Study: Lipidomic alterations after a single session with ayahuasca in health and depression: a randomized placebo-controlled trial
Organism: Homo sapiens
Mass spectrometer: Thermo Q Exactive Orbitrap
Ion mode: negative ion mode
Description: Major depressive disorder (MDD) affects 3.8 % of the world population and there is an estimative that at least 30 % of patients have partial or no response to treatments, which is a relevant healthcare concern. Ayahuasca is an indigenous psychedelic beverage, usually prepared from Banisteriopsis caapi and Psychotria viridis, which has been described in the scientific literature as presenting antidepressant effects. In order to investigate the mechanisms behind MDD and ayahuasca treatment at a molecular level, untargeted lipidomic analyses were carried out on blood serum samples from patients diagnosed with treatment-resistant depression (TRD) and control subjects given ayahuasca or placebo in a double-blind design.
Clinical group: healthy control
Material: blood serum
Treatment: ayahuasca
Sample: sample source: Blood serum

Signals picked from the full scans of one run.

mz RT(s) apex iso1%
465.273 474 3.9e5 -
465.280 474 2.6e5 -
465.263 474 1.7e5 -
255.124 474 9.3e4 -
261.134 474 8.3e4 -
129.019 475 1.0e5 -
279.918 475 1.0e5 -
285.207 475 8.2e4 -
816.576 476 1.2e5 -
329.161 476 1.2e5 -
435.861 476 1.1e5 -
572.805 476 1.0e5 -
382.012 476 9.0e4 -
294.179 476 8.9e4 -
494.827 477 1.0e5 -
333.156 477 9.8e4 -
359.208 477 8.0e4 -
508.281 478 1.1e5 -
465.569 478 1.0e5 -
155.108 478 1.0e5 -
259.155 479 1.3e5 -
375.894 479 1.2e5 -
141.092 479 9.6e4 -
378.059 479 1.2e5 -
465.049 479 1.2e5 -
387.203 479 1.2e5 -
140.974 479 1.0e5 -
625.238 479 9.5e4 -
371.171 479 9.4e4 -
287.045 479 9.4e4 -
381.033 479 9.3e4 -
112.002 480 1.2e5 -
255.949 480 9.9e4 -
372.866 480 9.0e4 -
131.061 481 1.1e5 -
224.023 481 9.6e4 -
116.080 481 9.5e4 -
285.135 481 9.2e4 -
452.074 481 9.1e4 -
184.098 481 8.6e4 -
567.225 482 2.4e5 50
465.576 482 2.2e5 -
816.577 482 1.7e5 -
351.221 482 1.6e5 -
248.080 482 1.3e5 -
563.275 482 1.2e5 -
257.240 482 1.1e5 -
127.076 482 1.1e5 -
201.077 482 1.1e5 -
301.166 482 9.2e4 -
407.187 482 8.1e4 -
182.989 482 1.3e5 -
445.243 482 1.0e5 -
223.028 482 9.2e4 -
334.897 482 8.5e4 -
165.041 483 1.2e5 -
453.298 484 2.8e5 -
300.081 484 1.8e5 -
113.061 484 1.4e5 -
183.033 484 1.1e5 -
433.209 484 1.1e5 -
926.610 484 9.7e4 -
171.066 484 9.1e4 -
624.236 485 2.0e5 44
568.363 485 1.1e5 -
415.233 485 1.5e5 -
446.260 485 1.4e5 -
479.287 485 1.1e5 -
327.254 485 1.0e5 -
173.045 485 8.8e4 -
141.062 486 1.2e5 -
417.340 486 1.2e5 -
203.991 486 1.2e5 -
431.030 486 1.1e5 -
478.933 486 1.0e5 -
509.358 486 9.2e4 -
687.572 487 2.4e5 -
256.946 487 1.2e5 -
598.220 487 1.0e5 -
459.261 487 8.9e4 -
225.113 487 8.7e4 -
215.165 487 8.4e4 -
168.030 488 1.3e5 -
466.041 488 8.7e4 -
305.161 488 8.3e4 -
548.258 488 3.4e5 -
474.854 488 1.3e5 -
301.078 488 1.2e5 -
141.053 488 1.2e5 -
403.233 488 1.1e5 -
313.130 488 1.0e5 -
393.278 488 9.6e4 -
158.989 488 9.5e4 -
216.989 488 8.7e4 -
141.012 489 2.8e5 -
221.067 489 1.5e5 -
141.092 489 1.4e5 -
361.187 489 1.2e5 -
178.124 489 1.1e5 -
418.914 489 1.0e5 -
842.592 490 3.5e5 -
468.247 490 2.4e5 -
336.910 490 1.7e5 -
147.963 490 1.5e5 -
817.579 490 1.4e5 -
298.247 490 1.1e5 -
163.040 490 1.1e5 -
440.250 490 9.9e4 -
468.237 490 9.4e4 -
625.287 490 9.2e4 -
449.099 490 1.6e5 -
445.268 490 1.5e5 -
259.119 490 1.2e5 -
131.071 490 1.0e5 -
202.030 491 1.5e5 -
337.311 491 1.3e5 -
257.240 491 1.2e5 -
302.999 491 1.0e5 -
300.263 492 1.3e5 -
466.575 492 1.1e5 -
327.145 492 1.0e5 -
112.002 492 8.3e4 -
857.519 493 2.4e5 -
818.591 493 1.4e5 -
243.160 493 1.2e5 -
465.033 493 2.7e5 -
397.332 493 1.2e5 -
165.041 493 1.1e5 -
239.094 493 1.0e5 -
117.056 493 9.3e4 -
465.431 494 4.0e5 -
185.118 494 2.9e5 -
843.594 494 2.8e5 -
403.196 494 1.8e5 -
816.576 494 1.6e5 -
231.087 494 1.1e5 -
442.980 494 9.4e4 -
465.244 495 1.9e5 -
354.014 495 1.5e5 -
227.093 495 1.4e5 -
586.336 495 1.1e5 -
561.451 495 1.1e5 -
303.182 495 9.1e4 -
671.297 496 1.4e5 -
535.472 496 1.4e5 -
178.095 496 1.4e5 -
223.028 496 9.2e4 -
122.033 496 8.9e4 -
522.239 496 2.3e5 -
833.519 496 2.0e5 -
283.192 496 1.4e5 -
284.030 496 1.1e5 -
224.993 496 1.1e5 -
141.012 497 2.7e5 -
227.129 497 1.5e5 -
474.853 497 1.4e5 -
141.025 497 1.3e5 -
174.992 497 1.2e5 -
418.914 497 1.1e5 -
688.365 498 1.3e5 -
415.233 498 1.2e5 -
127.040 498 1.0e5 -
565.267 499 1.8e5 -
280.236 499 1.5e5 -
446.261 499 1.5e5 -
112.982 499 1.2e5 -
330.893 499 1.4e5 -
305.161 499 1.1e5 -
465.567 500 3.4e5 -
445.267 500 1.9e5 -
509.351 500 1.8e5 -
358.946 500 1.7e5 -
685.599 500 1.3e5 -
287.045 500 1.3e5 -
453.394 500 1.1e5 -
517.302 500 1.1e5 -
775.613 501 4.4e5 -
597.218 501 2.5e5 -
407.265 501 2.5e5 -
257.103 501 1.9e5 -
411.348 501 1.8e5 -
271.228 501 1.6e5 -
543.321 501 1.5e5 -
183.033 501 1.5e5 -
225.114 501 1.3e5 -
441.018 501 1.3e5 -
216.989 501 1.2e5 -
168.030 501 1.2e5 -
116.453 501 1.1e5 -
245.997 501 1.1e5 -
267.233 501 2.0e5 -
270.252 501 1.6e5 -
216.004 501 1.3e5 -
499.270 501 1.3e5 -
561.326 501 1.2e5 -
661.551 501 9.8e4 -
529.269 502 1.4e5 -
375.203 502 1.1e5 -
465.049 503 3.0e5 -
378.059 503 1.8e5 -
360.977 503 1.6e5 -
157.051 503 1.6e5 -
365.032 503 1.4e5 -
883.535 503 1.4e5 -
241.145 503 1.3e5 -
517.280 503 1.3e5 -
415.198 503 8.9e4 -
217.012 504 1.9e5 -
319.034 504 1.7e5 -
333.156 504 1.4e5 -
169.017 504 1.4e5 -
155.108 504 1.2e5 -
289.130 504 1.0e5 -
431.228 504 1.2e5 -
242.221 505 3.0e5 -
203.029 505 1.2e5 -
381.338 506 2.4e5 -
211.134 506 2.0e5 -
271.119 506 1.4e5 -
427.215 506 1.1e5 -
437.026 507 1.9e5 -
137.025 507 1.3e5 -
255.124 507 1.3e5 -
405.213 507 1.1e5 -
301.077 507 9.0e4 -
163.040 507 8.6e4 -
101.061 507 2.4e5 -
282.252 507 2.0e5 -
525.251 507 1.9e5 -
466.042 507 1.8e5 -
165.041 507 1.7e5 -
261.134 507 1.2e5 -
359.208 507 1.2e5 -
313.079 507 1.1e5 -
563.235 508 3.1e5 -
537.488 508 2.3e5 -
199.046 508 2.1e5 -
248.080 508 1.6e5 -
312.299 508 1.4e5 -
516.935 508 1.3e5 -
662.529 509 4.7e5 -
391.316 509 2.9e5 -
468.247 509 2.5e5 -
466.354 509 2.0e5 -
621.299 509 1.8e5 -
243.160 509 1.3e5 -
229.144 509 1.3e5 -
687.542 509 1.2e5 -
465.582 510 3.4e5 -
509.356 510 2.8e5 -
460.331 510 2.2e5 -
671.297 510 1.9e5 -
387.203 510 1.7e5 -
387.330 510 1.7e5 -
300.263 510 1.6e5 -
485.214 510 1.6e5 -
127.040 510 1.4e5 -
529.269 510 1.1e5 -
217.014 510 3.0e5 -
339.327 510 2.2e5 -
257.140 510 2.1e5 -
731.477 510 2.1e5 -
717.462 510 1.6e5 -
225.113 510 1.6e5 -
593.516 510 1.5e5 -
173.082 510 1.3e5 -
371.171 510 1.3e5 -
194.989 510 1.2e5 -
201.077 510 1.1e5 -
327.254 510 1.1e5 -
139.023 510 1.1e5 -
213.015 511 1.7e5 -
407.294 511 1.4e5 -
408.287 511 1.4e5 -
173.118 511 1.4e5 -
241.145 511 1.4e5 -
297.280 512 3.5e5 -
396.984 512 1.7e5 -
392.905 512 1.5e5 -
375.203 512 2.5e5 -
855.593 512 2.4e5 -
463.294 512 2.1e5 -
299.150 512 1.6e5 -
337.236 513 3.4e5 -
140.972 513 1.7e5 -
156.005 513 1.4e5 -
448.998 513 1.1e5 -
141.011 514 3.2e5 -
178.095 514 1.5e5 -
413.221 514 1.3e5 -
116.080 514 1.2e5 -
256.946 514 1.1e5 -
200.945 514 1.0e5 -
463.328 515 1.8e5 -
202.997 515 1.1e5 -
391.306 515 3.4e5 -
776.616 515 2.4e5 -
224.023 515 1.6e5 -
691.340 515 1.5e5 -
412.952 515 9.1e4 -
446.261 516 2.2e5 -
285.271 516 2.1e5 -
441.019 516 1.4e5 -
216.988 516 1.4e5 -
174.993 516 1.4e5 -
122.033 516 1.3e5 -
178.124 516 1.3e5 -
168.030 516 1.2e5 -
659.550 517 3.2e5 55
141.062 517 1.6e5 -
551.343 517 1.2e5 -
137.027 518 4.3e5 -
465.032 518 3.4e5 -
685.601 518 1.8e5 -
173.118 518 1.4e5 -
341.196 518 1.2e5 -
227.093 518 1.2e5 -
465.235 518 1.1e5 -
217.013 518 3.2e5 -
242.176 518 2.8e5 -
422.312 518 2.5e5 -
302.999 518 1.7e5 -
134.865 518 1.5e5 -
516.935 518 1.2e5 -
345.228 518 1.1e5 -
421.310 519 5.3e5 -
330.893 519 2.2e5 -
431.338 519 2.1e5 -
686.569 520 4.3e5 -
423.307 520 2.4e5 -
401.219 520 2.2e5 -
835.536 520 2.0e5 -
415.198 520 1.7e5 -
366.271 520 1.5e5 -
200.174 520 1.4e5 -
360.018 520 1.4e5 -
215.129 520 1.2e5 -
199.053 520 1.1e5 -
793.569 520 2.6e5 -
162.020 520 1.8e5 -
131.071 520 1.4e5 -
545.284 521 3.6e5 -
141.012 521 2.9e5 -
319.034 521 2.3e5 -
126.905 521 2.0e5 -
336.910 521 1.9e5 -
291.008 521 1.9e5 -
423.384 522 3.1e5 -
300.081 522 1.9e5 -
360.977 522 1.9e5 -
516.284 522 1.9e5 -
341.233 522 1.4e5 -
517.301 522 1.4e5 -
394.982 522 1.4e5 -
341.197 522 1.3e5 -
180.067 522 1.2e5 -
465.263 523 5.5e5 -
407.283 523 5.0e5 -
465.361 523 3.8e5 -
671.297 523 3.2e5 -
417.341 523 2.8e5 -
731.478 523 2.3e5 -
625.287 523 2.0e5 -
415.233 523 2.0e5 -
298.157 523 1.9e5 -
840.577 523 1.8e5 -
495.318 523 1.7e5 -
217.108 523 1.7e5 -
255.124 523 1.6e5 -
691.339 523 1.4e5 -
116.453 523 1.2e5 -
542.301 523 4.3e5 -
515.281 523 3.3e5 -
374.301 523 3.0e5 -
517.280 523 2.1e5 -
315.145 523 2.0e5 -
476.985 523 1.9e5 -
643.356 523 1.9e5 -
112.982 523 1.7e5 -
318.995 523 1.6e5 -
287.045 523 1.6e5 -
563.283 523 1.5e5 -
137.028 524 4.2e5 -
325.311 524 3.7e5 -
141.011 524 3.2e5 -
228.045 524 3.1e5 -
304.964 524 3.0e5 -
378.059 524 2.6e5 -
681.302 524 2.4e5 -
487.210 524 2.1e5 -
354.014 524 2.0e5 -
466.577 524 1.9e5 -
741.296 524 1.9e5 -
331.176 524 1.8e5 -
473.282 524 1.7e5 -
449.099 524 1.7e5 -
387.203 524 1.6e5 -
558.303 524 1.5e5 -
301.078 524 1.5e5 -
317.197 524 1.3e5 -
